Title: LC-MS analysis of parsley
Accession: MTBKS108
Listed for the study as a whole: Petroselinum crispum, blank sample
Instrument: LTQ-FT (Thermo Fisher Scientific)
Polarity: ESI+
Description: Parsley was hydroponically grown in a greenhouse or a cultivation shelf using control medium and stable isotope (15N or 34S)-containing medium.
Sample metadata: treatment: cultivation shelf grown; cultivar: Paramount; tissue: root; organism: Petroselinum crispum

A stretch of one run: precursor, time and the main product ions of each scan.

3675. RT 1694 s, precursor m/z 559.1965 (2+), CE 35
peaks <- data.frame(mz = c(382.1678, 409.1008, 762.9763, 493.0937, 448.1144, 381.2431, 541.1333, 294.9226, 630.6796, 762.3072, 407.0889, 408.2167, 631.3372, 529.2045, 316.1505, 222.9127, 352.1864, 331.0596),
  intensity = c(100, 76, 36, 34, 25, 15, 13, 12, 9, 8, 6, 6, 5, 5, 5, 5, 4, 4))

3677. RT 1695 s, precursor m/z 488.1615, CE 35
peaks <- data.frame(mz = c(424.8934, 276.8943, 407.1161, 388.9140, 230.9313, 406.4059, 249.0116, 303.0780, 320.7292, 259.0924, 312.0944, 248.2874, 452.9315, 371.1448),
  intensity = c(100, 55, 52, 30, 27, 17, 16, 7, 5, 3, 3, 3, 3, 3))

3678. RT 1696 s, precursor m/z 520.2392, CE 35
peaks <- data.frame(mz = c(166.0665, 167.0103, 503.1333, 428.1499, 455.2957, 299.3022, 409.2993, 414.4854, 383.0604, 461.2627, 277.2228, 504.2950, 334.9790, 337.2579, 453.4340, 359.9542, 446.5482, 355.2050),
  intensity = c(100, 66, 9, 6, 5, 5, 5, 4, 4, 4, 3, 3, 3, 3, 3, 3, 3, 2))

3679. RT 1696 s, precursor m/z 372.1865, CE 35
peaks <- data.frame(mz = c(355.2018, 295.9738, 356.0894, 294.9521, 243.0941, 222.7614, 223.9035, 266.2560, 333.6919, 286.7817, 234.2755, 329.2384, 193.0539, 260.2226, 272.0887, 291.3228, 327.3542, 281.0627),
  intensity = c(100, 91, 74, 32, 17, 15, 11, 10, 8, 7, 6, 6, 6, 5, 5, 5, 5, 4))

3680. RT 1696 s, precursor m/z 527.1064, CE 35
peaks <- data.frame(mz = c(409.0656, 351.1506, 441.1401),
  intensity = c(100, 6, 4))

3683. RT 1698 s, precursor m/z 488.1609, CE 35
peaks <- data.frame(mz = c(424.8866, 407.1021, 276.8976, 230.9774, 388.9806, 248.8683, 406.4827, 302.9815, 442.1051, 320.9290, 259.0362, 370.8900, 312.0725, 308.1508, 261.0397, 452.7716),
  intensity = c(100, 56, 42, 30, 27, 19, 17, 10, 5, 5, 4, 3, 3, 3, 3, 3))

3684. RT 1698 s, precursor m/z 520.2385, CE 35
peaks <- data.frame(mz = c(166.0494, 167.0687, 503.0209, 513.1302, 387.4730, 343.7289, 484.9083, 503.7736, 468.4509, 371.1834, 477.3416),
  intensity = c(100, 47, 9, 6, 4, 3, 3, 3, 2, 2, 2))

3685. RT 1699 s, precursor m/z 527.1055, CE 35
peaks <- data.frame(mz = c(409.1870, 351.1546, 441.0842, 508.2929, 375.7521, 379.0686),
  intensity = c(100, 20, 9, 4, 3, 3))

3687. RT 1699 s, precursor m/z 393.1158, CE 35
peaks <- data.frame(mz = c(261.0453, 148.8985, 375.2836, 313.0861, 269.0493, 275.0080, 374.4204, 357.2556, 280.1168, 346.7401, 150.0035, 167.0135, 246.1283, 345.0055, 272.1151, 288.6828, 263.2847, 349.2567),
  intensity = c(100, 76, 71, 62, 61, 60, 38, 32, 31, 25, 22, 18, 18, 13, 13, 12, 12, 12))

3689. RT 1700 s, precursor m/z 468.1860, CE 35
peaks <- data.frame(mz = c(166.0874, 450.2531, 393.0918, 219.9465, 458.8387, 287.0806, 269.1621, 203.1638, 306.0055, 459.5558, 362.9402, 451.2519, 288.3303, 381.9171, 343.0767, 259.0977, 163.1119, 321.2498),
  intensity = c(100, 21, 13, 11, 6, 5, 4, 4, 4, 3, 3, 3, 3, 3, 3, 3, 3, 2))

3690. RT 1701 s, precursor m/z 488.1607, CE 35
peaks <- data.frame(mz = c(424.9499, 407.0850, 276.9091, 388.9120, 231.0166, 248.9377, 406.3510, 308.1389, 260.8550, 442.1507, 435.2501, 424.3105, 371.3424, 321.0510, 179.1514, 359.2461, 302.9655, 285.2204),
  intensity = c(100, 62, 48, 38, 29, 22, 11, 8, 6, 4, 4, 4, 3, 3, 3, 2, 2, 2))

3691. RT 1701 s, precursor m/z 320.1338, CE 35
peaks <- data.frame(mz = c(140.9442, 302.9959, 267.0509, 302.2510, 108.9300, 180.0286, 249.1434),
  intensity = c(100, 60, 30, 15, 13, 6, 2))

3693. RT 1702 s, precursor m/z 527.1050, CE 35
peaks <- data.frame(mz = c(409.1906, 351.1741, 462.7616, 509.0983, 376.1450, 379.1288, 361.2009, 483.1558, 411.4125),
  intensity = c(100, 93, 4, 3, 3, 3, 2, 2, 2))

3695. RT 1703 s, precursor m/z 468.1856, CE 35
peaks <- data.frame(mz = c(166.0414, 450.3199, 431.2526, 338.9948, 346.3169, 270.8967, 240.2072, 386.3019, 305.2322),
  intensity = c(100, 7, 6, 3, 2, 2, 2, 2, 2))

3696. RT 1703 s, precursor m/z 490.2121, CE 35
peaks <- data.frame(mz = c(472.6871, 338.8654, 325.2256, 343.1780, 320.8249, 296.8408, 293.1172, 481.3434, 361.2574, 454.1934, 426.8237, 362.0720, 471.7575, 307.9525, 314.3576, 386.0208, 414.9572, 307.0660),
  intensity = c(100, 29, 24, 19, 13, 12, 10, 10, 8, 7, 5, 5, 4, 4, 4, 3, 3, 3))

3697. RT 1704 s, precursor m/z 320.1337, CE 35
peaks <- data.frame(mz = c(140.9134, 302.9304, 266.9784, 302.1914, 108.9233, 180.0092, 301.3745, 207.0894, 201.9579, 274.1254, 261.1573),
  intensity = c(100, 62, 31, 17, 11, 9, 4, 3, 3, 2, 2))

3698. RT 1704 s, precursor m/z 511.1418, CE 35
peaks <- data.frame(mz = c(335.0872, 393.1793),
  intensity = c(100, 7))

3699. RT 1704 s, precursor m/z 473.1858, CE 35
peaks <- data.frame(mz = c(355.2584, 455.2152, 333.0545, 456.3390, 348.9579, 423.4365, 359.8867, 273.8652, 411.3156, 245.0930, 254.9272, 339.0394, 135.1079, 307.9884, 427.3843, 231.1032, 311.3179, 451.3617),
  intensity = c(100, 61, 60, 30, 24, 20, 20, 20, 17, 16, 16, 16, 14, 14, 14, 13, 13, 13))

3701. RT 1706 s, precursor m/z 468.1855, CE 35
peaks <- data.frame(mz = c(165.9588, 450.3150, 234.1702, 339.1627, 398.2710, 406.2795, 189.0662, 199.2336),
  intensity = c(100, 10, 5, 4, 3, 3, 2, 2))

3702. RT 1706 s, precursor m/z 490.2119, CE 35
peaks <- data.frame(mz = c(472.3057, 473.0457, 325.2045, 338.8254, 361.1366, 415.3757, 343.3242, 179.0997, 409.4988, 293.1631, 454.2829, 321.3023, 379.1539, 166.1334, 428.1252, 427.4651, 311.1398, 330.9221),
  intensity = c(100, 86, 74, 68, 53, 47, 30, 12, 11, 10, 8, 7, 6, 6, 5, 5, 4, 4))

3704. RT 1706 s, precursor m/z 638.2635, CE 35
peaks <- data.frame(mz = c(620.2269, 417.3242, 339.0096, 249.2363, 478.9447, 293.0336, 509.2781, 461.7250, 433.7881, 486.1375, 590.4576, 591.9615, 594.0521, 455.4345, 336.1077, 425.8738, 597.0632, 621.4820),
  intensity = c(100, 49, 41, 41, 30, 30, 28, 25, 23, 21, 19, 19, 19, 18, 18, 16, 15, 15))

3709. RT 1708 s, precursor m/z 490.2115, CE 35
peaks <- data.frame(mz = c(472.5280, 325.2045, 415.2904, 361.1708, 320.9426, 338.9129, 307.9153, 414.2073, 473.4140, 412.2264, 372.1275, 343.2355, 430.3540, 293.1342, 338.0419, 377.2929, 468.7386, 378.1681),
  intensity = c(100, 83, 48, 38, 23, 22, 22, 12, 11, 9, 8, 7, 6, 6, 6, 6, 6, 6))

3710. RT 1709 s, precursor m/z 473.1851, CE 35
peaks <- data.frame(mz = c(455.3258, 311.1820, 182.1570, 355.1976, 344.2120, 353.2928, 326.1623, 415.4183, 410.1812, 235.0980, 446.7599, 444.0656, 456.0667, 463.2757, 453.9479, 340.3594, 380.4164, 293.3094),
  intensity = c(100, 88, 75, 68, 41, 38, 22, 20, 20, 19, 18, 16, 16, 14, 14, 14, 13, 12))

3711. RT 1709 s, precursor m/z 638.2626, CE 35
peaks <- data.frame(mz = c(620.2372, 296.8405, 339.0565, 506.4922, 321.0571, 610.7303, 454.9741, 517.2722, 592.0564, 619.5157, 453.7036, 546.0313, 602.4554, 456.1555, 519.9521, 393.0364, 383.1334, 405.2218),
  intensity = c(100, 48, 40, 34, 34, 33, 28, 23, 23, 20, 20, 19, 19, 17, 17, 17, 17, 16))

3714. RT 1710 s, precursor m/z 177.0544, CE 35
peaks <- data.frame(mz = c(144.9084),
  intensity = c(100))

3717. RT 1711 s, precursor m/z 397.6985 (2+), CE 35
peaks <- data.frame(mz = c(322.2359, 323.2565, 472.8413, 135.0449, 379.0269, 425.1028),
  intensity = c(100, 9, 7, 6, 6, 5))

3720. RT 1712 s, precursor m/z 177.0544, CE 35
peaks <- data.frame(mz = c(144.8950),
  intensity = c(100))

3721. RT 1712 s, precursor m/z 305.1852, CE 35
peaks <- data.frame(mz = c(234.1203, 155.0916, 177.0012),
  intensity = c(100, 4, 3))

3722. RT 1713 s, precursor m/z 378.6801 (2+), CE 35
peaks <- data.frame(mz = c(305.2430, 361.3599, 128.9643, 111.9975, 362.4503, 234.2104, 233.2905, 322.2444, 318.0253, 308.4093),
  intensity = c(100, 31, 21, 6, 6, 4, 4, 3, 2, 2))

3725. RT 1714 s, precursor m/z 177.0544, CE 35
peaks <- data.frame(mz = c(144.9330),
  intensity = c(100))
